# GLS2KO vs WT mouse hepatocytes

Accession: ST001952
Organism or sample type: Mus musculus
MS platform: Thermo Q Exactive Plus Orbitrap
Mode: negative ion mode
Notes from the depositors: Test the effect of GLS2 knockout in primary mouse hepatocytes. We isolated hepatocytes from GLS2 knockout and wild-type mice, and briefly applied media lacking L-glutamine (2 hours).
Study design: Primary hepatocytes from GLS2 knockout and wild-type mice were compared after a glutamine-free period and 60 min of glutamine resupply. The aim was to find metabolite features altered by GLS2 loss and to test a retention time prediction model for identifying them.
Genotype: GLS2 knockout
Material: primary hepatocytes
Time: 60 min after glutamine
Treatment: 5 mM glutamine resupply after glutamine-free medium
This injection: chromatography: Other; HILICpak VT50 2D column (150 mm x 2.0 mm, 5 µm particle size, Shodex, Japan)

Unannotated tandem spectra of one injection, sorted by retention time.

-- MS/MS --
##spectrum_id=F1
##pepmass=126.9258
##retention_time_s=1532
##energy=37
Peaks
126.9054 = 100.0
126.7573 = 1.1
127.0483 = 0.9

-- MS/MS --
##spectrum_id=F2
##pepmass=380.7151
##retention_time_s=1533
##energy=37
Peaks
126.9054 = 100.0
380.7148 = 10.8
72.0171 = 1.4

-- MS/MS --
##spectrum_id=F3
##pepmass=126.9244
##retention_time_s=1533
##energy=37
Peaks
126.9053 = 100.0
127.0498 = 1.4
126.7558 = 1.1

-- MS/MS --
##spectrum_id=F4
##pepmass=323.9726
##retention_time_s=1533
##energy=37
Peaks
126.9053 = 100.0
251.9496 = 6.9
102.0563 = 4.9
83.0865 = 4.4
153.9543 = 4.4
98.0101 = 4.4
159.1007 = 4.3

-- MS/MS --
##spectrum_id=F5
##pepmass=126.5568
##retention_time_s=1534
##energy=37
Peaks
126.9052 = 100.0
127.0474 = 0.6

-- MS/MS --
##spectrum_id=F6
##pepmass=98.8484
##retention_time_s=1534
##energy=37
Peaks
82.9544 = 100.0

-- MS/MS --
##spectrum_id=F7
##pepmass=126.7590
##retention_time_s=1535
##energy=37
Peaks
126.9054 = 100.0

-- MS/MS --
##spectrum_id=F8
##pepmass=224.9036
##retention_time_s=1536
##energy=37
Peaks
126.9054 = 100.0
70.8514 = 16.2
97.3891 = 3.0
134.4202 = 2.1
141.3589 = 2.0

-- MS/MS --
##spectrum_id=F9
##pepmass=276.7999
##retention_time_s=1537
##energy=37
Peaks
126.9053 = 100.0
276.8000 = 81.6

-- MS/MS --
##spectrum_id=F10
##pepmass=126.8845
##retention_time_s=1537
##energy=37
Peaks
126.9053 = 100.0
127.0480 = 0.6

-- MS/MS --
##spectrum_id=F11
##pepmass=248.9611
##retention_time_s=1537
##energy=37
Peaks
98.9493 = 100.0
126.9054 = 9.4
112.9858 = 1.7

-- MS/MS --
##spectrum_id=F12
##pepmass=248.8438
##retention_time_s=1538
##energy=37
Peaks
98.9493 = 100.0
248.8441 = 16.9
126.9055 = 13.3
112.9860 = 3.0

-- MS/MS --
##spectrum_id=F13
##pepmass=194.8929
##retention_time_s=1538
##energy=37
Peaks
126.9054 = 100.0
194.8928 = 5.4
96.9699 = 1.1

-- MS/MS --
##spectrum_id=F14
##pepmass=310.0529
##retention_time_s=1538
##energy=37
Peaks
126.9056 = 100.0
102.0564 = 91.2
170.0441 = 42.7
174.0784 = 28.0
202.1323 = 22.8
78.0113 = 20.5

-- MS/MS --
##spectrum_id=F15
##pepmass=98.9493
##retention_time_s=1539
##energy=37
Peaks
98.9493 = 100.0
82.9544 = 4.7

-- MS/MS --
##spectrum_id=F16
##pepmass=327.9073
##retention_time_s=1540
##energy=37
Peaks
126.9053 = 100.0
72.3274 = 1.3
76.9938 = 1.1

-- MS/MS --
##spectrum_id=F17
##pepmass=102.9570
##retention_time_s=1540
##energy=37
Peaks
59.0138 = 100.0
63.0867 = 11.6
85.9336 = 8.7
72.9485 = 8.2

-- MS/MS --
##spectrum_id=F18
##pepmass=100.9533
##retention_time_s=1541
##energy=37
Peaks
84.9514 = 100.0

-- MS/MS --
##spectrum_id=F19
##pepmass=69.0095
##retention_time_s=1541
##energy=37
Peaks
69.0095 = 100.0

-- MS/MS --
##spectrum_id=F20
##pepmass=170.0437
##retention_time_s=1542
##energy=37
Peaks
102.0562 = 100.0
72.4471 = 6.6
55.1385 = 6.2
152.5043 = 6.1
94.2981 = 6.0
145.4968 = 5.7

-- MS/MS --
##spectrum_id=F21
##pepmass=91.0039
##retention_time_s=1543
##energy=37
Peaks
72.3580 = 100.0
59.8265 = 52.3
83.6901 = 50.9
53.1693 = 48.0
63.0547 = 46.2

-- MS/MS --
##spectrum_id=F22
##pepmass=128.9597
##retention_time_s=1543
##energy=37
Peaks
72.3837 = 100.0
64.7701 = 75.0
86.0602 = 71.8
85.8184 = 67.0

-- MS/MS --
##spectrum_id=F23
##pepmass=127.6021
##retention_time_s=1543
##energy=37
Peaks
56.8637 = 100.0
83.9673 = 93.1

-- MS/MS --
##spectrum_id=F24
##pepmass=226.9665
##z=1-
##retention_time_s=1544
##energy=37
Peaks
158.9789 = 100.0
130.9842 = 98.1
102.9892 = 46.8
126.9050 = 10.2
193.0992 = 8.8
132.0054 = 8.6
169.9895 = 8.1

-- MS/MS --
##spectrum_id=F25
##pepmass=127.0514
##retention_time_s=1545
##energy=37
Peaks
126.9053 = 100.0
127.0515 = 0.8

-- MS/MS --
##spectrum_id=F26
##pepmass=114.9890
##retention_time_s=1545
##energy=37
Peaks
102.9891 = 100.0
90.3391 = 15.9
105.3320 = 15.4
59.6943 = 13.7

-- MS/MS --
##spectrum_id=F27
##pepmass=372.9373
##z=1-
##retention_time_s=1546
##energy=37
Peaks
126.9054 = 100.0
71.7257 = 8.6
231.4392 = 2.1
51.7611 = 2.0
77.2043 = 2.0
161.9948 = 1.9
116.7519 = 1.9
91.0132 = 1.8
114.4289 = 1.8
98.2944 = 1.7

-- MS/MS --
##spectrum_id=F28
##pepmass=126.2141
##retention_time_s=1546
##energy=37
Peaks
126.2137 = 100.0
107.1287 = 43.7
78.1239 = 40.8
51.1628 = 35.7

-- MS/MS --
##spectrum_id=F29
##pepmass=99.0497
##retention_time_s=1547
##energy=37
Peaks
82.9544 = 100.0

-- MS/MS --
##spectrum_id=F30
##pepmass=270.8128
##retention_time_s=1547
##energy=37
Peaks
126.9053 = 100.0
270.8121 = 2.6
231.1777 = 1.5

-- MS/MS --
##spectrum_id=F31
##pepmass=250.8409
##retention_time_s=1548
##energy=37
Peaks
100.9463 = 100.0
250.8409 = 16.1
126.9054 = 11.6
101.2333 = 2.5
170.6420 = 2.2
54.1245 = 2.2
247.3510 = 2.2

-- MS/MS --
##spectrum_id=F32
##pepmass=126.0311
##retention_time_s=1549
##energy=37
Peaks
52.1350 = 100.0
52.4481 = 94.9
57.8747 = 93.0
54.1479 = 85.3
81.1740 = 81.5

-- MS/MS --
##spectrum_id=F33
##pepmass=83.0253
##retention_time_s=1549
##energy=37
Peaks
83.0252 = 100.0
62.7958 = 5.8
55.2027 = 5.6
53.1304 = 5.5
56.4790 = 5.2

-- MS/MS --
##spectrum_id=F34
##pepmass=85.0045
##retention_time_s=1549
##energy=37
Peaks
85.0046 = 100.0
72.3954 = 70.9
71.9023 = 54.1
63.9585 = 46.7

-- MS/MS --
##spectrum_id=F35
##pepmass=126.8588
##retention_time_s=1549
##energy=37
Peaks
126.9052 = 100.0
127.0497 = 0.6

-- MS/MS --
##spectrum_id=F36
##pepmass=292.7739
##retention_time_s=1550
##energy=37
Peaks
126.9055 = 100.0
292.7747 = 29.3
113.4595 = 4.3
165.9586 = 3.9
69.4375 = 3.3

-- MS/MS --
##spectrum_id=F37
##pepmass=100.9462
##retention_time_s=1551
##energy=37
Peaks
100.9463 = 100.0
84.9513 = 3.8

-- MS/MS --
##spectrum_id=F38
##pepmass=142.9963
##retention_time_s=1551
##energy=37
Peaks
75.0088 = 100.0
72.5116 = 34.9
114.9894 = 23.1
71.1072 = 17.8
111.3102 = 16.8
118.2722 = 16.7
62.5426 = 16.2
74.7047 = 14.6
78.2525 = 14.3

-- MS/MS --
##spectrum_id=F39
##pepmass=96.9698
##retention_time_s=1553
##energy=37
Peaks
78.9592 = 100.0
96.9699 = 11.6
71.0530 = 11.1

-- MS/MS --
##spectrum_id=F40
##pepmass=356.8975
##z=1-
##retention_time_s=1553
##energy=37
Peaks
126.9054 = 100.0
71.9506 = 8.6
163.3460 = 4.6
70.1237 = 4.4
103.1634 = 4.4
51.4453 = 4.3
121.4619 = 4.1
